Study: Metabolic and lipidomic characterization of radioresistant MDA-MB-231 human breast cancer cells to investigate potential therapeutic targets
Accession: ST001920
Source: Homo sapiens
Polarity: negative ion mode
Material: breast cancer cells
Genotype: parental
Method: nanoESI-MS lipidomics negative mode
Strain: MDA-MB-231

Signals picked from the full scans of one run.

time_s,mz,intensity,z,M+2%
15,584.9,1.1e4,-,-
16,563.7,9.7e3,-,-
16,534.6,5.5e3,-,-
16,536.5,7.0e3,-,-
16,885.6,8.0e3,-,-
16,785.8,7.4e3,-,-
16,566.3,6.1e3,-,-
16,564.1,9.4e3,-,-
16,586.1,6.4e3,-,-
17,566.2,6.9e3,-,-
17,562.1,6.8e3,-,-
17,747.6,5.2e3,-,-
17,788.7,6.1e3,-,-
17,535.1,8.6e3,-,-
18,565.0,1.1e4,-,-
18,584.0,5.5e3,-,-
18,535.0,9.7e3,-,-
18,788.5,8.3e3,-,-
18,586.9,8.1e3,-,-
18,585.0,1.1e4,-,-
18,559.2,6.1e3,-,-
18,609.1,6.0e3,-,-
18,786.9,5.8e3,-,-
18,582.8,5.5e3,-,-
18,537.0,1.0e4,-,-
18,787.5,5.7e3,-,-
19,562.8,1.2e4,-,-
19,594.2,8.8e3,1,-
20,608.6,5.6e3,-,-
20,616.0,5.3e3,-,-
20,748.6,5.2e3,-,-
20,558.4,5.1e3,-,-
20,563.0,1.5e4,-,-
20,562.1,7.7e3,-,-
20,788.7,6.1e3,1,-
21,594.3,8.1e3,-,-
21,788.4,7.8e3,1,-
21,587.2,6.4e3,-,-
21,885.7,6.3e3,-,-
21,747.5,5.3e3,-,-
21,887.6,5.2e3,-,-
21,537.3,9.6e3,-,-
21,785.9,7.9e3,-,-
21,562.4,6.3e3,-,-
21,584.3,7.4e3,-,-
21,566.0,6.5e3,-,-
21,558.8,6.1e3,-,-
22,564.1,9.6e3,-,-
22,561.1,6.4e3,-,-
22,593.8,6.0e3,-,-
22,788.0,7.1e3,-,-
22,565.1,1.0e4,-,-
22,584.4,9.9e3,-,-
22,587.1,7.5e3,-,-
22,608.5,5.7e3,-,-
22,785.6,6.2e3,-,-
22,610.3,5.2e3,-,-
22,586.0,7.2e3,-,-
22,565.3,8.9e3,-,-
23,536.1,5.7e3,-,-
23,760.4,6.4e3,-,-
23,584.0,5.3e3,-,-
23,585.0,1.1e4,-,-
23,568.2,5.4e3,-,-
23,537.1,1.1e4,-,-
23,887.6,5.2e3,1,-
24,788.3,7.5e3,-,-
24,885.6,6.7e3,-,-
24,539.1,5.2e3,-,-
24,586.6,6.2e3,-,-
24,609.1,5.5e3,-,-
24,760.1,5.7e3,-,-
25,785.3,5.1e3,-,-
25,786.2,9.0e3,-,-
25,885.6,7.5e3,1,-
25,562.3,8.2e3,-,-
25,565.3,8.7e3,-,-
25,583.1,5.1e3,-,-
25,594.2,9.1e3,1,-
25,787.5,6.6e3,-,-
25,593.6,5.8e3,-,-
25,587.0,6.9e3,-,-
25,760.6,6.0e3,-,-
26,585.0,1.2e4,1,-
26,561.3,7.3e3,-,-
26,564.1,9.8e3,-,-
26,759.9,6.2e3,-,-
26,584.6,9.6e3,-,-
26,611.0,5.2e3,-,-
26,566.1,6.7e3,-,-
26,559.0,6.6e3,-,-
26,562.5,9.7e3,-,-
27,587.2,6.6e3,-,-
27,562.5,9.8e3,-,-
27,594.3,7.6e3,-,-
27,564.6,6.0e3,-,-
27,887.8,5.5e3,-,-
27,785.5,6.7e3,-,-
28,565.0,9.2e3,-,-
28,885.6,6.9e3,-,-
28,610.4,5.3e3,-,-
28,787.0,6.8e3,-,-
28,568.2,5.8e3,-,-
28,536.1,6.2e3,-,-
28,562.1,7.2e3,-,-
28,535.3,8.0e3,-,-
29,537.0,1.1e4,-,-
29,608.5,5.6e3,-,-
29,586.7,7.0e3,-,-
29,595.3,5.5e3,-,-
29,537.2,1.2e4,-,-
29,788.6,7.2e3,1,-
29,561.0,7.2e3,-,-
29,616.0,5.4e3,-,-
29,535.2,8.6e3,-,-
29,786.2,8.2e3,-,-
29,785.6,7.4e3,-,-
29,587.2,6.3e3,-,-
30,565.1,1.0e4,-,-
30,610.2,5.4e3,-,-
30,760.0,5.9e3,-,-
30,564.2,9.5e3,-,-
30,564.3,9.2e3,-,-
31,586.1,7.3e3,-,-
31,536.6,6.8e3,-,-
31,559.1,5.9e3,-,-
31,608.9,5.5e3,-,-
31,585.1,1.1e4,-,-
31,585.1,1.2e4,-,-
31,566.4,6.6e3,-,-
31,786.2,8.3e3,-,-
31,586.3,6.3e3,-,-
32,608.9,5.6e3,-,-
32,536.6,9.2e3,-,-
32,584.5,9.4e3,-,-
32,887.6,5.4e3,-,-
32,563.0,1.6e4,-,-
32,616.2,5.5e3,-,-
32,759.9,5.8e3,-,-
32,747.6,5.5e3,-,-
32,787.9,5.4e3,-,-
32,788.7,7.0e3,1,-
33,585.3,9.8e3,-,-
33,561.1,6.8e3,-,-
33,787.3,5.7e3,-,-
33,594.3,8.9e3,-,-
33,786.9,6.6e3,-,-
33,747.6,5.5e3,-,-
33,562.1,6.5e3,-,-
33,537.2,1.0e4,-,-
33,582.7,5.4e3,-,-
33,565.3,8.3e3,-,-
33,596.2,5.4e3,-,-
33,786.2,8.8e3,-,-
34,563.2,1.4e4,-,-
34,587.4,6.2e3,-,-
34,535.1,1.0e4,-,-
34,594.2,9.1e3,-,-
34,885.6,7.6e3,-,-
34,564.6,8.0e3,-,-
34,539.1,5.3e3,-,-
34,565.8,5.4e3,-,-
34,537.2,1.1e4,-,-
34,509.0,5.5e3,-,-
35,585.4,8.2e3,-,-
35,536.1,6.2e3,-,-
35,561.0,6.1e3,-,-
35,760.0,6.8e3,-,-
35,610.7,5.9e3,-,-
35,584.6,1.1e4,-,-
35,586.7,6.7e3,-,-
35,760.7,5.5e3,-,-
36,568.2,5.2e3,-,-
36,564.9,9.3e3,-,-
36,583.2,5.7e3,-,-
36,535.1,8.3e3,-,-
36,564.1,9.9e3,-,-
36,559.0,5.9e3,-,-
36,587.4,5.5e3,-,-
36,536.1,6.0e3,-,-
37,887.7,6.3e3,1,-
37,582.7,5.5e3,-,-
37,563.1,1.6e4,-,-
37,586.2,7.4e3,-,-
37,616.0,5.1e3,-,-
38,585.5,8.4e3,-,-
38,609.1,6.0e3,-,-
38,608.6,5.5e3,-,-
38,788.5,8.8e3,-,-
38,584.7,1.0e4,-,-
38,785.3,5.9e3,-,-
38,887.6,5.8e3,-,-
38,584.2,5.3e3,-,-
38,786.0,8.6e3,1,-
39,760.4,6.8e3,-,-
39,509.0,5.7e3,-,-
39,594.2,8.9e3,-,-
39,534.9,8.0e3,-,-
39,564.4,9.6e3,-,-
39,608.2,5.6e3,-,-
